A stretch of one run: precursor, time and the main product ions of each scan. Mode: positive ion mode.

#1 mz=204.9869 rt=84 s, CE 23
59.978: 35% | 202.089: 67% | 204.987: 100%

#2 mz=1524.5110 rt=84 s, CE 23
155.259: 57% | 170.000: 53% | 183.836: 61% | 202.089: 100% | 210.161: 69% | 271.076: 62% | 286.001: 56% | 353.041: 53% | 407.120: 50% | 497.659: 55% | 721.505: 60% | 1023.313: 68%

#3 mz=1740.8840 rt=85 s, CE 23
156.963: 100% | 160.652: 99% | 223.371: 85% | 392.167: 88% | 438.813: 100% | 584.693: 97% | 944.652: 91%

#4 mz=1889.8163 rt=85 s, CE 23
171.080: 93% | 201.790: 87% | 230.971: 100% | 271.287: 87% | 280.735: 75% | 290.609: 80% | 302.453: 94% | 939.911: 84% | 1075.011: 84% | 1119.647: 80% | 1231.598: 95%

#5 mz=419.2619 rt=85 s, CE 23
74.884: 94% | 85.934: 94% | 145.057: 88% | 160.026: 82% | 249.025: 86% | 344.862: 100%

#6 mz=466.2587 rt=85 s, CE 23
85.981: 99% | 119.082: 81% | 196.137: 89% | 199.850: 86% | 225.254: 91% | 352.293: 87% | 393.927: 85% | 397.243: 100%

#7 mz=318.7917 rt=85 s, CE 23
54.444: 73% | 66.768: 100% | 66.905: 71% | 70.506: 68% | 75.821: 98% | 76.271: 69% | 80.948: 97% | 89.853: 68% | 116.699: 66% | 117.822: 75% | 122.271: 71% | 152.427: 68% | 158.452: 76% | 169.273: 64% | 175.655: 65% | 190.539: 69% | 299.932: 74%

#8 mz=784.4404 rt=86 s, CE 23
256.820: 32% | 258.817: 17% | 314.780: 17% | 316.775: 18% | 372.738: 25% | 374.735: 30% | 376.732: 19% | 430.697: 47% | 432.694: 100% | 434.691: 70% | 436.688: 14% | 488.655: 22% | 490.651: 78% | 548.611: 54% | 550.607: 83% | 552.606: 29% | 608.566: 35% | 610.562: 19%

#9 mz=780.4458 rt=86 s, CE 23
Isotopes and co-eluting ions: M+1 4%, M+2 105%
254.823: 21% | 256.820: 23% | 312.783: 12% | 314.780: 17% | 370.741: 19% | 372.737: 27% | 374.735: 11% | 428.700: 33% | 430.696: 100% | 432.693: 49% | 486.659: 14% | 488.655: 65% | 490.652: 50% | 546.614: 65% | 548.610: 55% | 604.573: 20% | 606.568: 26% | 664.529: 11%

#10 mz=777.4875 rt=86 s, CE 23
143.188: 30% | 177.837: 31% | 186.870: 26% | 218.941: 31% | 370.742: 54% | 372.737: 32% | 428.700: 100% | 430.697: 82% | 486.658: 48% | 488.655: 60% | 546.615: 77% | 604.577: 42% | 642.069: 25% | 747.713: 35%

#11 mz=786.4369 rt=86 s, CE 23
256.820: 26% | 258.817: 24% | 314.780: 15% | 316.776: 14% | 372.739: 16% | 374.735: 34% | 376.733: 22% | 430.697: 22% | 432.693: 89% | 434.690: 100% | 436.687: 37% | 490.653: 29% | 548.612: 13% | 550.608: 58% | 552.605: 67% | 608.563: 23% | 610.563: 28% | 612.561: 12%

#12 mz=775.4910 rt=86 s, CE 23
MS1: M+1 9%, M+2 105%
83.109: 54% | 202.089: 88% | 428.700: 88% | 486.662: 63% | 499.998: 49% | 544.619: 100% | 587.990: 49% | 665.541: 53%

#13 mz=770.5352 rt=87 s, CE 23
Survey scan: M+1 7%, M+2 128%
95.903: 89% | 124.883: 77% | 268.901: 95% | 286.144: 89% | 496.688: 100%

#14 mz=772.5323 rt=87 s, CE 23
159.924: 72% | 200.102: 71% | 221.084: 69% | 231.292: 67% | 295.103: 76% | 362.731: 74% | 422.682: 100% | 424.680: 98% | 584.061: 77% | 702.618: 72%

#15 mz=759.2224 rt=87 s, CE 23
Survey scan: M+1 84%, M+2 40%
167.056: 15% | 221.085: 24% | 222.084: 12% | 239.095: 19% | 281.052: 34% | 299.062: 100% | 300.062: 51% | 341.018: 11% | 355.071: 22% | 356.072: 28% | 359.030: 20% | 360.030: 16% | 415.038: 21% | 416.037: 34% | 429.088: 37% | 430.089: 50% | 503.106: 29% | 504.107: 41%

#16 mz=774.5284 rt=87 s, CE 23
98.909: 41% | 137.859: 41% | 202.089: 76% | 239.095: 48% | 251.205: 42% | 424.678: 100% | 426.677: 61% | 460.785: 42% | 596.961: 43% | 710.464: 53%

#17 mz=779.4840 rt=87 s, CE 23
196.866: 14% | 248.173: 12% | 254.823: 34% | 256.821: 27% | 312.783: 18% | 370.743: 15% | 372.738: 40% | 428.700: 41% | 430.697: 100% | 432.693: 55% | 486.659: 22% | 488.656: 46% | 490.652: 40% | 546.613: 46% | 548.610: 36% | 565.567: 13% | 606.569: 34%

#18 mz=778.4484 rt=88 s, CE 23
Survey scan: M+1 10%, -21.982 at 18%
196.865: 16% | 254.824: 39% | 256.821: 18% | 312.782: 22% | 314.779: 12% | 370.741: 37% | 372.738: 37% | 426.675: 5% | 428.700: 98% | 428.735: 6% | 430.697: 100% | 486.659: 45% | 488.655: 80% | 544.617: 40% | 546.614: 93% | 602.575: 6% | 604.571: 36% | 662.532: 14%

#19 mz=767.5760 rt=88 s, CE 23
163.824: 94% | 181.970: 73% | 303.786: 92% | 316.949: 100% | 526.444: 89% | 735.561: 75%

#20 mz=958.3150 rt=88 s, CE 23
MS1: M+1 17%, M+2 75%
256.822: 20% | 430.697: 30% | 432.694: 31% | 434.692: 17% | 488.656: 29% | 490.651: 31% | 492.650: 20% | 546.613: 28% | 548.610: 96% | 550.606: 67% | 606.570: 40% | 608.567: 44% | 664.528: 49% | 666.525: 100% | 668.520: 32% | 724.484: 27% | 782.443: 42% | 784.438: 43%

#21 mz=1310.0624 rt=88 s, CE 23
664.529: 4% | 666.524: 6% | 778.448: 8% | 780.444: 39% | 782.441: 100% | 784.439: 99% | 786.436: 48% | 788.432: 6% | 956.320: 7% | 958.315: 14% | 960.311: 15% | 962.309: 4% | 1016.273: 6%

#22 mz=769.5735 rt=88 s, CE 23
104.897: 54% | 237.927: 50% | 246.062: 54% | 287.237: 57% | 411.711: 57% | 437.393: 65% | 466.698: 67% | 553.050: 66% | 744.500: 100%

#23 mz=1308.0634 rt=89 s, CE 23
778.449: 16% | 780.444: 63% | 782.442: 100% | 784.439: 55% | 786.436: 17% | 956.316: 10% | 958.315: 16% | 960.312: 8% | 1016.279: 5%

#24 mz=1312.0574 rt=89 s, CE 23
666.526: 6% | 780.445: 17% | 782.442: 55% | 784.439: 100% | 786.436: 71% | 788.433: 28% | 958.318: 6% | 960.310: 15% | 962.310: 10% | 1018.273: 4% | 1020.264: 5%

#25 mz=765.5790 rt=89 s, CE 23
139.970: 73% | 230.911: 90% | 262.158: 98% | 288.082: 92% | 484.994: 90% | 596.662: 83% | 652.433: 100% | 670.922: 86%

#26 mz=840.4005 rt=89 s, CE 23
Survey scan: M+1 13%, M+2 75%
254.824: 47% | 256.821: 39% | 312.785: 21% | 372.738: 23% | 430.697: 39% | 432.694: 32% | 488.655: 24% | 490.652: 55% | 546.613: 38% | 548.611: 55% | 550.606: 27% | 606.570: 39% | 664.525: 22% | 774.239: 22% | 778.452: 37% | 780.447: 65% | 782.441: 100% | 784.440: 56%

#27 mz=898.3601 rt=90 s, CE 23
196.866: 28% | 254.823: 21% | 428.701: 22% | 430.696: 50% | 432.694: 56% | 488.655: 40% | 490.653: 50% | 546.615: 55% | 548.610: 100% | 550.607: 59% | 604.572: 23% | 606.569: 56% | 608.563: 30% | 664.524: 40% | 666.525: 26% | 782.448: 38% | 836.862: 22% | 874.291: 18%

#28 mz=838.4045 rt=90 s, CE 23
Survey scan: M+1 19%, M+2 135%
97.069: 23% | 196.865: 57% | 254.824: 53% | 256.821: 64% | 430.696: 61% | 488.655: 84% | 546.614: 100% | 548.613: 59% | 604.573: 36% | 606.570: 62% | 664.527: 38% | 778.448: 34% | 780.445: 67% | 782.442: 43%

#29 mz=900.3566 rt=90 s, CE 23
430.698: 52% | 432.695: 63% | 434.690: 23% | 488.656: 39% | 490.652: 45% | 546.621: 25% | 548.610: 75% | 550.609: 100% | 552.604: 21% | 606.568: 28% | 608.569: 54% | 629.313: 21% | 664.527: 24% | 666.525: 33% | 780.449: 22% | 782.439: 26% | 784.439: 39% | 786.438: 24%

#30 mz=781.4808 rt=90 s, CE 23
82.945: 21% | 254.824: 31% | 256.822: 39% | 258.817: 18% | 372.738: 26% | 374.737: 28% | 428.701: 28% | 430.696: 94% | 432.694: 100% | 434.691: 31% | 488.656: 37% | 490.653: 57% | 546.613: 23% | 548.610: 77% | 550.610: 58% | 606.571: 22% | 608.567: 34% | 778.456: 17%

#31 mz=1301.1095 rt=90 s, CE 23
151.935: 5% | 184.883: 6% | 254.739: 6% | 377.466: 5% | 486.657: 6% | 632.586: 6% | 664.530: 8% | 776.452: 11% | 778.449: 48% | 780.445: 100% | 782.441: 77% | 784.439: 36% | 786.438: 13% | 788.430: 7% | 954.319: 17% | 956.317: 21% | 958.319: 17% | 1213.489: 6%

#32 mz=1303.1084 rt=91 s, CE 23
356.152: 5% | 662.528: 7% | 664.529: 5% | 776.451: 7% | 778.447: 44% | 780.445: 97% | 782.442: 100% | 784.439: 63% | 786.435: 21% | 788.432: 7% | 954.320: 10% | 956.320: 18% | 958.318: 18% | 960.315: 6% | 1014.272: 6% | 1016.276: 8% | 1018.273: 5% | 1162.950: 5%

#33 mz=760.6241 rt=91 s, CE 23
221.085: 24% | 239.095: 30% | 281.052: 25% | 283.049: 20% | 299.061: 100% | 300.062: 49% | 301.060: 67% | 355.069: 29% | 356.070: 29% | 357.067: 37% | 359.029: 39% | 360.027: 23% | 361.027: 19% | 417.034: 33% | 429.091: 39% | 430.092: 25% | 431.086: 77% | 505.106: 60%

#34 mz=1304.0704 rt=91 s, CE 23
664.529: 4% | 776.449: 12% | 778.448: 61% | 780.445: 100% | 782.442: 48% | 784.439: 15% | 786.434: 12% | 788.435: 5% | 952.322: 5% | 954.320: 15% | 956.318: 13% | 1014.282: 4%

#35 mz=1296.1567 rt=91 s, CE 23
202.066: 11% | 202.089: 12% | 244.891: 8% | 268.795: 7% | 776.272: 8% | 776.453: 12% | 778.448: 61% | 780.445: 100% | 782.442: 96% | 784.440: 44% | 786.439: 23% | 954.319: 14% | 956.321: 26% | 986.315: 7% | 1016.272: 13%

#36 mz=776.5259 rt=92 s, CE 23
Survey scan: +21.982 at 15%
96.984: 9% | 116.104: 9% | 129.113: 8% | 149.103: 8% | 196.865: 8% | 254.824: 25% | 312.783: 21% | 316.912: 7% | 370.742: 20% | 407.278: 9% | 424.678: 10% | 428.699: 100% | 435.234: 8% | 486.658: 74% | 544.619: 54% | 602.575: 33%

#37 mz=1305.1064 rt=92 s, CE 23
664.528: 5% | 666.526: 4% | 776.447: 4% | 778.446: 24% | 780.445: 67% | 780.531: 6% | 782.441: 100% | 784.440: 65% | 786.437: 26% | 788.433: 6% | 954.322: 5% | 956.320: 11% | 958.316: 12% | 960.312: 9%

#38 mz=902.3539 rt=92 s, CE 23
96.030: 32% | 110.038: 31% | 295.095: 30% | 357.268: 32% | 393.097: 33% | 406.223: 32% | 432.695: 71% | 434.690: 82% | 490.655: 50% | 548.612: 88% | 550.609: 100% | 552.604: 87% | 597.247: 36% | 608.565: 48% | 610.563: 54% | 668.526: 55% | 742.972: 34%

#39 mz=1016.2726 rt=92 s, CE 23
430.697: 39% | 432.694: 20% | 488.654: 15% | 490.653: 34% | 546.614: 50% | 548.611: 88% | 550.609: 41% | 606.569: 49% | 608.567: 35% | 662.528: 27% | 664.528: 74% | 666.524: 100% | 668.525: 23% | 722.484: 17% | 724.484: 28% | 780.442: 22% | 782.443: 69% | 784.442: 34%

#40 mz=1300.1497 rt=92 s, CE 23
142.900: 6% | 202.089: 11% | 611.476: 7% | 673.162: 7% | 776.448: 49% | 778.448: 84% | 780.446: 50% | 782.442: 100% | 782.528: 11% | 784.439: 96% | 786.437: 34% | 950.323: 7% | 952.325: 19% | 956.315: 19% | 958.313: 24% | 960.308: 25% | 1018.282: 11%

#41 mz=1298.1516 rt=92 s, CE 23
140.904: 6% | 202.089: 11% | 248.160: 6% | 251.895: 6% | 516.920: 7% | 666.522: 6% | 776.449: 10% | 778.449: 25% | 780.444: 64% | 782.442: 100% | 784.439: 53% | 786.438: 17% | 788.433: 9% | 954.327: 11% | 956.321: 22% | 958.316: 32% | 960.309: 8% | 1016.265: 8%

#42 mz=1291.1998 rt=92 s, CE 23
173.046: 10% | 526.806: 10% | 562.161: 11% | 772.927: 10% | 776.449: 12% | 778.446: 47% | 780.444: 93% | 782.440: 100% | 784.439: 55% | 786.438: 23% | 788.431: 15% | 954.317: 16% | 956.321: 26% | 958.315: 15% | 1012.279: 16% | 1014.279: 30% | 1016.272: 19% | 1054.459: 11%

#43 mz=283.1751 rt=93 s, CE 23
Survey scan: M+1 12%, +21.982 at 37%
72.004: 84% | 96.030: 77% | 146.033: 81% | 283.172: 100%

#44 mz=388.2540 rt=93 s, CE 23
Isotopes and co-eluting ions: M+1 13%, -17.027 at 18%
57.024: 100% | 173.128: 87% | 308.100: 100% | 339.352: 93%

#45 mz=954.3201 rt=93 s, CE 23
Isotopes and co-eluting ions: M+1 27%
203.085: 56% | 254.824: 17% | 428.701: 27% | 430.698: 32% | 486.659: 29% | 488.656: 49% | 544.617: 32% | 546.614: 100% | 548.609: 47% | 602.574: 18% | 604.574: 51% | 606.569: 45% | 662.529: 93% | 664.528: 79% | 720.490: 34% | 722.485: 19% | 778.449: 32% | 780.445: 43%

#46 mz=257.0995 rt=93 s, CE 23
50.055: 1% | 80.948: 10% | 82.945: 3% | 85.941: 1% | 134.119: 1% | 137.105: 1% | 138.907: 2% | 140.904: 3% | 172.898: 1% | 198.862: 2% | 198.995: 1% | 199.904: 1% | 214.985: 1% | 227.288: 1% | 243.015: 6% | 257.100: 100%

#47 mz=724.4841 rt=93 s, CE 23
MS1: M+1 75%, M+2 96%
82.945: 9% | 196.866: 9% | 198.862: 13% | 254.824: 42% | 256.821: 100% | 258.818: 34% | 314.780: 15% | 370.741: 8% | 372.739: 61% | 374.735: 60% | 376.732: 20% | 398.135: 8% | 430.697: 42% | 432.694: 47% | 434.693: 14% | 442.139: 8% | 488.657: 16% | 490.651: 34%

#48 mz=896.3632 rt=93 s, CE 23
207.216: 15% | 254.823: 32% | 427.205: 15% | 428.699: 26% | 430.697: 47% | 544.614: 18% | 546.613: 100% | 548.612: 52% | 604.572: 36% | 606.570: 33% | 645.817: 17% | 662.530: 33% | 780.443: 25%

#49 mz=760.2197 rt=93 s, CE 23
167.056: 22% | 239.096: 19% | 281.051: 37% | 299.062: 100% | 300.063: 50% | 301.059: 38% | 355.071: 55% | 357.069: 23% | 359.028: 33% | 361.027: 37% | 415.036: 30% | 417.034: 36% | 429.089: 30% | 430.090: 24% | 431.088: 53% | 503.107: 30% | 504.109: 16% | 505.105: 80%

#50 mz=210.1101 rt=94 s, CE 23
66.969: 1% | 84.092: 1% | 91.960: 1% | 136.083: 2% | 152.195: 1% | 192.104: 1% | 210.110: 100%

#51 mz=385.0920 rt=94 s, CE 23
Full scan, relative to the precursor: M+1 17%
193.050: 1% | 359.075: 1% | 385.092: 100%

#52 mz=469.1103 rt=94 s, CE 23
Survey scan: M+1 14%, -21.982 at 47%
67.882: 1% | 73.002: 1% | 126.024: 1% | 135.844: 1% | 237.075: 2% | 241.859: 1% | 266.757: 1% | 392.231: 1% | 421.803: 1% | 466.514: 1% | 469.110: 100%

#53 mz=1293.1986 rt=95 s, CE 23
202.089: 17% | 291.919: 8% | 778.449: 29% | 780.445: 96% | 782.442: 100% | 784.441: 71% | 936.994: 9% | 956.319: 25% | 958.316: 20% | 960.316: 17% | 1016.273: 14% | 1018.271: 17% | 1154.166: 8%

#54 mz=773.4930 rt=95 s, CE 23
87.905: 90% | 100.961: 88% | 186.039: 100% | 234.030: 89% | 380.963: 91% | 381.464: 88% | 384.687: 92%

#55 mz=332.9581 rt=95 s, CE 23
81.036: 1% | 150.933: 2% | 162.102: 1% | 175.816: 2% | 276.986: 2% | 291.001: 2% | 318.942: 11% | 322.006: 2% | 332.958: 100%

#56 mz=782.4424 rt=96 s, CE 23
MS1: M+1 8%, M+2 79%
254.824: 21% | 256.821: 31% | 314.779: 19% | 316.777: 11% | 372.738: 33% | 374.735: 26% | 428.700: 17% | 430.696: 84% | 432.693: 100% | 434.690: 27% | 488.655: 44% | 490.652: 89% | 546.614: 29% | 548.610: 79% | 550.607: 41% | 606.568: 29% | 608.566: 24% | 666.525: 10%

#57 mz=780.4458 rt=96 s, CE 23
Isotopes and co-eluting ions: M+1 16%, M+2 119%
254.823: 18% | 256.821: 25% | 312.782: 12% | 314.779: 16% | 370.742: 13% | 372.738: 27% | 374.736: 12% | 428.700: 36% | 430.696: 100% | 432.693: 39% | 486.659: 13% | 488.655: 64% | 490.652: 44% | 544.617: 10% | 546.613: 55% | 548.610: 47% | 604.572: 17% | 606.569: 27%

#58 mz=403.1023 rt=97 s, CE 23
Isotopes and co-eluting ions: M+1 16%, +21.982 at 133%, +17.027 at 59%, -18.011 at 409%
87.011: 87% | 108.099: 83% | 193.050: 100% | 260.270: 71%

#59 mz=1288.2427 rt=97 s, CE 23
165.150: 14% | 174.168: 16% | 770.333: 13% | 778.445: 25% | 780.447: 53% | 782.440: 100% | 784.440: 65% | 786.436: 25% | 956.322: 50% | 958.319: 95% | 960.313: 34%

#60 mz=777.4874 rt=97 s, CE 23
83.072: 39% | 115.076: 40% | 135.981: 46% | 202.089: 66% | 209.987: 36% | 228.735: 36% | 326.998: 38% | 399.480: 43% | 428.699: 91% | 430.697: 100% | 486.658: 60% | 488.657: 72% | 546.611: 53% | 554.694: 44% | 604.572: 56%

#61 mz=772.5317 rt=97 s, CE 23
145.848: 49% | 174.211: 50% | 202.066: 100% | 214.015: 56% | 221.084: 60% | 305.843: 54% | 326.850: 49% | 353.752: 51% | 426.893: 52% | 510.713: 51%

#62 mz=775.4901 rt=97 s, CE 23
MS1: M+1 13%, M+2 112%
115.898: 65% | 202.089: 100% | 370.741: 65% | 411.244: 52% | 428.702: 68% | 479.331: 53% | 486.660: 83% | 544.617: 59%

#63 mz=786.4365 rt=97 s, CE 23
256.822: 17% | 258.818: 27% | 314.780: 15% | 316.777: 12% | 374.736: 21% | 376.733: 17% | 430.698: 16% | 432.693: 66% | 434.691: 100% | 436.688: 34% | 490.653: 28% | 548.611: 17% | 550.606: 46% | 552.604: 58% | 554.603: 12% | 608.568: 19% | 610.563: 40% | 668.523: 14%

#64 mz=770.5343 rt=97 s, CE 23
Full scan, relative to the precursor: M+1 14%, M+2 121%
83.046: 92% | 100.904: 92% | 250.201: 100% | 464.500: 99% | 469.352: 95%

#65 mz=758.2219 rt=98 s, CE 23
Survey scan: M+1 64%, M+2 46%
149.045: 8% | 167.056: 6% | 202.089: 8% | 221.084: 13% | 225.043: 10% | 239.095: 23% | 281.051: 40% | 295.104: 12% | 299.062: 100% | 341.018: 11% | 355.069: 36% | 359.028: 34% | 369.122: 5% | 415.036: 38% | 429.089: 59% | 437.996: 5% | 503.107: 44% | 758.222: 9%

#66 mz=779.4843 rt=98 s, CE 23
159.182: 21% | 159.956: 20% | 254.825: 23% | 256.821: 41% | 312.784: 28% | 314.780: 19% | 370.739: 20% | 372.738: 29% | 407.996: 21% | 428.700: 56% | 430.696: 100% | 432.692: 82% | 488.656: 91% | 490.652: 48% | 546.614: 77% | 548.611: 59% | 606.566: 33%

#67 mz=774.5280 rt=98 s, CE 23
177.936: 88% | 221.913: 81% | 234.788: 81% | 241.047: 80% | 353.884: 100% | 388.345: 96% | 388.699: 90% | 392.998: 89%

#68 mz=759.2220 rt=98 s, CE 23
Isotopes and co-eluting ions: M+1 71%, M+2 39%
149.045: 20% | 167.056: 13% | 221.085: 16% | 239.095: 18% | 281.052: 42% | 282.052: 23% | 299.061: 100% | 300.063: 55% | 355.070: 27% | 356.071: 31% | 359.029: 31% | 360.029: 20% | 415.037: 35% | 416.038: 31% | 429.088: 56% | 430.090: 48% | 503.107: 24% | 504.108: 57%

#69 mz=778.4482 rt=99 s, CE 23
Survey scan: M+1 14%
196.865: 12% | 198.862: 8% | 202.066: 7% | 254.824: 32% | 256.822: 12% | 312.783: 20% | 314.780: 12% | 370.740: 29% | 372.739: 18% | 428.699: 90% | 430.697: 100% | 486.657: 35% | 488.655: 77% | 544.616: 41% | 546.614: 89% | 602.574: 10% | 604.572: 37% | 662.531: 16%

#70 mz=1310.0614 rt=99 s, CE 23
778.449: 11% | 780.445: 39% | 782.442: 98% | 784.438: 100% | 786.437: 54% | 788.435: 8% | 956.318: 6% | 958.311: 16% | 960.314: 18% | 962.306: 4% | 1016.277: 4%

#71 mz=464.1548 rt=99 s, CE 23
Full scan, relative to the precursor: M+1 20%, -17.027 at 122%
65.938: 81% | 72.059: 86% | 145.063: 99% | 146.927: 100% | 255.848: 84%

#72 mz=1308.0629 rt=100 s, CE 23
666.524: 5% | 778.445: 16% | 780.445: 70% | 782.442: 100% | 784.439: 66% | 786.435: 15% | 956.320: 13% | 958.316: 21% | 960.307: 8%

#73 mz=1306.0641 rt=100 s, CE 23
662.534: 5% | 664.531: 6% | 776.453: 5% | 778.448: 40% | 780.445: 100% | 782.442: 94% | 784.439: 34% | 786.436: 5% | 788.434: 4% | 954.316: 10% | 956.315: 16% | 958.317: 9% | 1014.275: 6% | 1016.281: 4%

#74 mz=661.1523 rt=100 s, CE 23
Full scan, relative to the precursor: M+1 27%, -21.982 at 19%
77.950: 1% | 80.948: 1% | 98.127: 1% | 176.854: 1% | 179.128: 1% | 215.032: 1% | 237.076: 5% | 254.823: 2% | 295.785: 1% | 312.782: 1% | 368.846: 1% | 370.740: 2% | 429.117: 2% | 441.028: 1% | 502.399: 1% | 592.780: 1% | 643.124: 1% | 661.152: 100%

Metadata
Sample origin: Homo sapiens
MS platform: Thermo Orbitrap Exploris 240
Time: 24 hours post infection
Treatment: HCMV infection (TB40/E-GFP)
Material: cultured fibroblast cells
Strain: HFF-hTERT fibroblasts
Run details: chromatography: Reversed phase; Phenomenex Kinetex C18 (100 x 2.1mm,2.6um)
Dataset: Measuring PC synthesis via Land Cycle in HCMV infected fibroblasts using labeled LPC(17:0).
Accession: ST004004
